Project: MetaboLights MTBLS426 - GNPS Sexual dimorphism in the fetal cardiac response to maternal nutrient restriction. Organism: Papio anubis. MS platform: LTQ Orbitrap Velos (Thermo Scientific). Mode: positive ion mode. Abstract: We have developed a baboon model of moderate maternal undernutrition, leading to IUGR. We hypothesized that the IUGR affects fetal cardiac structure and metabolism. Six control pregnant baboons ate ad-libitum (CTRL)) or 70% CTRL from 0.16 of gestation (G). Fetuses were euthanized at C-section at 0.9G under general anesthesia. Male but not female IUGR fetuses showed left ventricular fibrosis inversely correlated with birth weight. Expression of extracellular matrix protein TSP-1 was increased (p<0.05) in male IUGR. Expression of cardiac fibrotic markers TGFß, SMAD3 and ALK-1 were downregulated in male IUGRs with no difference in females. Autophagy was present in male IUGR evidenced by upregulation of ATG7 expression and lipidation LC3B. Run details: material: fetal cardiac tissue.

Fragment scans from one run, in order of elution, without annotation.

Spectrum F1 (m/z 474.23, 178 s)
[123.0061/5.0; 202.0701/2.4; 216.0558/80.4; 220.0622/2.2; 255.1349/2.2; 260.0615/80.3; 298.1967/6.8; 342.2026/7.1; 411.3077/9.5; 429.2733/35.0; 439.2720/5.1; 457.2931/19.0; 457.9041/2.9; 465.8779/100.0]

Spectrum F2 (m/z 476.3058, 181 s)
[123.1167/5.9; 124.1200/2.4; 131.0703/3.5; 133.0859/100.0; 175.0963/2.2; 177.1121/29.4; 216.1230/10.0; 217.1265/7.9; 221.1382/4.4; 260.1127/8.7; 261.1163/9.6; 262.1168/2.4; 364.1748/6.2; 459.2807/6.7]

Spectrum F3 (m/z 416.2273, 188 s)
[123.0676/8.8; 176.2070/2.3; 202.1176/76.7; 216.1598/100.0; 241.1210/2.5; 284.2640/6.5; 298.2212/7.3; 371.3356/15.8; 399.3363/2.7]

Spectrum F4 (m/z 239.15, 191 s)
[114.0662/5.5; 133.0859/100.0; 151.0965/7.5; 165.0921/2.0; 177.1122/9.7; 179.1067/2.0; 195.1223/7.8; 221.1541/3.7; 239.1514/16.0]

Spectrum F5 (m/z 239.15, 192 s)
[89.0141/23.6; 132.9979/100.0; 151.0338/8.7; 177.0991/30.0; 195.1205/9.9; 203.1379/2.0; 207.0815/2.3; 221.0846/21.8; 222.1065/3.5; 223.0148/4.4]

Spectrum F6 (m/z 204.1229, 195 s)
[60.0494/29.3; 84.9771/27.1; 144.1367/4.4; 144.9931/100.0]

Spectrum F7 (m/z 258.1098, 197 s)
[104.0677/100.0; 139.9982/47.0; 140.9763/9.0; 176.0207/66.5; 213.1274/3.3]

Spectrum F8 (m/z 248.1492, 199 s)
[85.0647/17.2; 87.0463/3.5; 103.0546/3.2; 105.0246/2.7; 189.0520/100.0]

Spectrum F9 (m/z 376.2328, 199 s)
[102.0911/100.0; 123.1168/19.1; 128.9535/97.6; 140.0682/20.0; 156.9845/21.2; 186.0760/25.8; 204.0865/18.2; 244.1189/15.3; 251.1351/15.6; 252.1401/22.7; 258.1332/28.4; 276.1443/58.8; 296.0844/14.1; 376.2329/98.9]

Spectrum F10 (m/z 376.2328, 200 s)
[102.1285/43.1; 251.1341/23.6; 252.1458/40.6; 272.1590/11.6; 276.1996/43.2; 293.0894/43.5; 294.0789/100.0; 295.1449/39.4; 297.2704/11.9; 320.2017/35.5; 344.2365/15.6; 358.4197/39.1; 359.2710/14.1; 361.2932/21.1]

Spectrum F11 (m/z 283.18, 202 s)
[133.0021/94.5; 141.0332/5.6; 151.1162/6.0; 160.8972/6.6; 171.1524/11.2; 177.1460/100.0; 184.9434/21.1; 195.1909/29.2; 201.0566/30.8; 237.2060/5.7; 239.1916/9.8; 247.2903/7.6; 251.1269/8.2; 265.2653/76.5]

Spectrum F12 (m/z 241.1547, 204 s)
[157.9454/3.4; 161.0394/9.2; 165.8611/4.6; 169.1108/7.8; 179.0870/3.2; 181.0832/7.3; 195.1305/14.2; 196.2096/7.2; 205.9602/4.0; 209.1342/13.2; 223.1464/100.0; 224.0406/56.4; 224.9064/11.5; 227.0579/27.8]
